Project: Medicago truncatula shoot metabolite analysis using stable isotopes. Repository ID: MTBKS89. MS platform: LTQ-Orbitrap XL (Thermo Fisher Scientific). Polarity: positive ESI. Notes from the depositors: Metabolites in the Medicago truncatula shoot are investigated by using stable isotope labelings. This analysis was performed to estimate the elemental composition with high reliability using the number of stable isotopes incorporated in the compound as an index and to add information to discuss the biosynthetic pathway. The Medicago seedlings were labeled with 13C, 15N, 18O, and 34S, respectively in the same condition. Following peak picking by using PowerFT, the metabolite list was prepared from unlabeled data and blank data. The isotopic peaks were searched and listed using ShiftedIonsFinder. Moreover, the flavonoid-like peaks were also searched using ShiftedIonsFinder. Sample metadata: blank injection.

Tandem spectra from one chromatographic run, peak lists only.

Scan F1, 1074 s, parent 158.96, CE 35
72.05|16, 77.01|42, 81.06|17, 88.94|10, 90.90|128,
96.87|1000, 100.87|28, 106.88|52, 107.99|14, 112.94|46,
114.24|44, 114.97|181, 116.94|77, 117.98|146, 128.91|87,
130.96|29, 137.85|35, 138.60|21, 141.10|30, 146.39|12,
147.22|35

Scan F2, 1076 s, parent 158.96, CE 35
71.94|17, 76.98|40, 81.15|27, 91.03|133, 97.03|1000,
100.90|25, 107.01|61, 107.97|18, 113.01|45, 114.27|42,
114.95|186, 117.01|105, 118.01|108, 129.02|98, 130.98|24,
137.98|52, 138.66|31, 141.15|40, 146.78|24, 147.46|19,
149.52|15, 158.97|14

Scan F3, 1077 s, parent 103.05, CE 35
59.93|550, 81.86|1000, 84.96|12, 90.70|619, 91.52|10,
99.63|21

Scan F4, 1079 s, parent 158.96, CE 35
72.08|24, 77.01|37, 81.09|22, 90.98|168, 97.00|1000,
100.85|23, 106.93|69, 108.04|22, 113.02|62, 114.02|27,
115.03|201, 116.96|81, 117.87|121, 128.90|99, 131.04|34,
137.96|48, 138.66|25, 141.07|38, 146.74|36, 147.52|16,
149.53|10, 156.03|19

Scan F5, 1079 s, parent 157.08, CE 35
74.98|32, 76.90|94, 83.05|45, 85.20|38, 93.11|31,
94.91|518, 97.10|141, 98.98|49, 110.99|149, 113.02|109,
115.10|79, 115.90|372, 121.17|109, 127.04|57, 129.04|204,
136.26|284, 137.15|78, 139.08|1000, 140.06|65, 144.80|106,
145.45|54, 148.04|101

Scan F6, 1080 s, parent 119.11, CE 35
57.97|17, 60.00|159, 69.04|684, 74.96|49, 76.11|28,
76.97|21, 79.00|25, 86.76|24, 88.10|36, 89.16|34,
90.97|353, 98.40|1000, 99.44|81, 101.07|102, 101.98|29,
104.59|52, 105.90|28, 107.35|670, 109.99|563, 113.48|16,
116.06|26, 118.84|143

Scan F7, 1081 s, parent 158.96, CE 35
71.96|18, 76.99|45, 81.04|22, 90.93|137, 96.99|1000,
100.90|24, 107.00|58, 108.03|24, 112.85|46, 114.82|210,
116.93|91, 117.99|127, 128.93|106, 131.02|38, 138.03|43,
138.65|28, 141.01|32, 147.00|78, 149.69|14, 155.69|13

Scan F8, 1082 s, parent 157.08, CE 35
75.10|36, 76.96|81, 83.06|71, 85.02|42, 93.08|57,
94.86|546, 97.01|128, 100.18|37, 111.15|92, 112.81|226,
115.03|93, 116.03|474, 121.13|133, 126.97|46, 128.05|47,
129.05|174, 134.11|65, 136.28|238, 138.99|1000, 140.06|72,
145.08|368, 147.90|97

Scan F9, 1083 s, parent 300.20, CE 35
283.20|1000

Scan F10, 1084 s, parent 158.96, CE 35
71.96|19, 76.93|44, 81.05|27, 91.00|167, 96.99|1000,
100.75|25, 106.99|64, 108.04|13, 113.00|52, 114.06|32,
114.98|185, 117.00|81, 117.98|129, 128.98|83, 131.05|43,
138.03|53, 138.67|14, 141.02|44, 146.83|34, 147.54|27,
149.78|14, 155.78|19

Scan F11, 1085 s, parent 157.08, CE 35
75.00|65, 76.95|81, 83.04|38, 92.94|40, 94.90|677,
97.03|121, 98.17|51, 99.04|42, 100.17|44, 111.01|196,
113.05|160, 115.06|88, 115.97|474, 121.07|79, 127.06|115,
128.91|255, 136.07|286, 137.08|43, 139.09|1000, 140.19|57,
145.12|248, 146.05|37

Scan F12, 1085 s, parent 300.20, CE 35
283.19|1000, 284.31|37

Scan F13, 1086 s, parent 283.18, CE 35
89.02|534, 133.10|1000, 134.07|51, 135.07|24, 151.06|19,
177.06|700, 195.07|200, 210.41|13, 211.22|29, 221.05|64,
239.16|166, 247.17|21, 265.06|109

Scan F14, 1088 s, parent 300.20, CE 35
283.21|1000, 284.16|39

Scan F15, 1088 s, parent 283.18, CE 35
89.01|524, 133.08|1000, 134.15|55, 135.10|25, 151.16|15,
177.07|745, 195.26|184, 210.27|12, 211.23|20, 212.22|13,
221.08|77, 239.22|144, 241.28|12, 247.35|18, 255.35|14,
265.17|102

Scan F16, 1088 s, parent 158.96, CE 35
72.05|19, 76.95|51, 81.17|14, 90.94|133, 96.99|1000,
100.93|28, 107.02|58, 107.98|16, 113.00|40, 114.05|24,
114.97|199, 116.97|62, 117.94|116, 128.97|85, 131.11|22,
138.02|42, 138.64|28, 141.15|24, 147.18|49, 149.70|17

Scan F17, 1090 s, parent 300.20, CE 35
259.14|13, 281.17|20, 283.24|1000, 284.26|44

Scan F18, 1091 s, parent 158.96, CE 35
72.04|11, 77.01|32, 91.04|82, 96.92|1000, 100.83|29,
106.99|34, 108.04|14, 112.97|29, 114.95|204, 116.94|51,
117.92|99, 129.04|81, 131.09|19, 137.93|32, 138.64|11,
141.14|19, 146.74|23, 147.46|21, 150.00|10

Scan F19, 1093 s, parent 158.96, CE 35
72.04|20, 76.94|67, 81.11|23, 91.03|141, 96.93|1000,
100.89|26, 106.95|59, 108.03|20, 112.97|65, 113.98|16,
115.00|212, 117.01|100, 117.95|140, 129.00|108, 131.11|39,
137.91|45, 138.59|24, 141.12|34, 146.99|53, 149.80|17,
158.74|16

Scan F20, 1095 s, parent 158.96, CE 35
72.00|20, 76.89|41, 81.08|23, 91.01|158, 97.00|1000,
100.83|30, 107.01|64, 108.07|31, 112.96|68, 114.37|38,
115.01|189, 116.98|103, 117.93|140, 128.93|104, 131.07|27,
138.00|45, 138.69|28, 141.03|33, 146.19|14, 146.95|44,
147.55|20, 149.91|25

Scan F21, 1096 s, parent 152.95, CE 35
56.96|32, 81.03|53, 83.01|32, 91.02|40, 93.02|224,
94.93|318, 97.04|192, 107.11|233, 108.99|397, 110.13|96,
111.06|390, 111.96|830, 123.96|48, 125.10|330, 126.01|250,
130.00|62, 131.84|75, 132.56|67, 135.03|1000, 136.26|37,
140.87|165, 143.47|69

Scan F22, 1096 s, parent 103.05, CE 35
60.04|647, 81.82|1000, 82.47|30, 90.68|659, 91.66|23,
99.68|12

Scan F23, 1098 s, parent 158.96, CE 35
72.06|18, 76.97|62, 81.06|24, 90.87|127, 96.88|1000,
101.02|25, 106.99|56, 107.95|22, 112.92|60, 114.13|33,
115.01|208, 116.95|93, 117.99|118, 128.94|93, 131.05|43,
138.18|62, 141.09|32, 146.90|42, 147.59|19, 149.82|24,
156.23|19

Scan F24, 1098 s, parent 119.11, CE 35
60.00|299, 69.02|802, 73.03|28, 75.02|90, 78.86|56,
83.07|34, 88.04|35, 90.00|32, 91.07|441, 97.82|210,
98.52|1000, 99.44|38, 100.06|39, 100.99|77, 104.60|39,
105.56|65, 107.30|991, 108.06|135, 109.98|1000, 111.06|39,
116.27|181, 118.96|382

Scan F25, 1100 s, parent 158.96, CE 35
71.97|23, 77.01|74, 81.01|19, 90.97|179, 96.90|1000,
100.94|31, 106.94|58, 108.04|24, 112.94|45, 114.15|42,
115.00|176, 117.01|86, 117.93|150, 129.00|84, 130.94|52,
137.91|46, 138.61|30, 140.98|56, 146.26|12, 147.10|64,
150.03|14, 155.90|14

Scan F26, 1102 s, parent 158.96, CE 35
72.06|14, 76.90|41, 81.12|18, 90.92|135, 97.02|1000,
100.97|26, 107.01|59, 108.00|19, 113.01|58, 114.08|31,
114.97|189, 116.94|68, 117.98|135, 128.88|81, 131.09|54,
137.89|41, 138.62|22, 141.06|29, 147.08|56, 149.88|16

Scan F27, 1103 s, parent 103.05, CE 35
59.93|657, 60.92|13, 81.82|1000, 82.54|18, 90.74|700,
91.52|24, 99.77|14

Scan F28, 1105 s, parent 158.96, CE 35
72.04|18, 76.88|56, 81.08|29, 91.00|153, 97.00|1000,
98.81|13, 101.04|21, 107.05|72, 108.06|23, 113.01|52,
114.20|46, 115.03|176, 116.99|98, 118.02|132, 128.99|93,
130.98|44, 137.92|41, 138.64|27, 141.12|41, 146.84|41,
147.58|37, 149.99|32

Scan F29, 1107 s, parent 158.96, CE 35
71.99|25, 77.00|53, 81.06|19, 90.99|142, 96.91|1000,
100.93|25, 107.02|65, 108.05|20, 112.95|63, 114.07|39,
114.91|197, 116.93|87, 117.95|158, 129.03|102, 131.09|28,
137.98|47, 138.62|32, 141.01|43, 146.94|64, 147.58|12,
156.04|10, 158.76|14

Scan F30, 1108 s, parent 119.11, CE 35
59.93|215, 63.04|25, 69.03|844, 72.95|29, 77.02|86,
84.85|33, 87.08|30, 91.02|517, 96.36|32, 97.96|217,
98.57|855, 99.30|41, 99.95|50, 101.01|179, 103.58|24,
104.88|49, 107.27|1000, 108.06|49, 109.90|649, 110.67|59,
116.25|97, 118.99|330
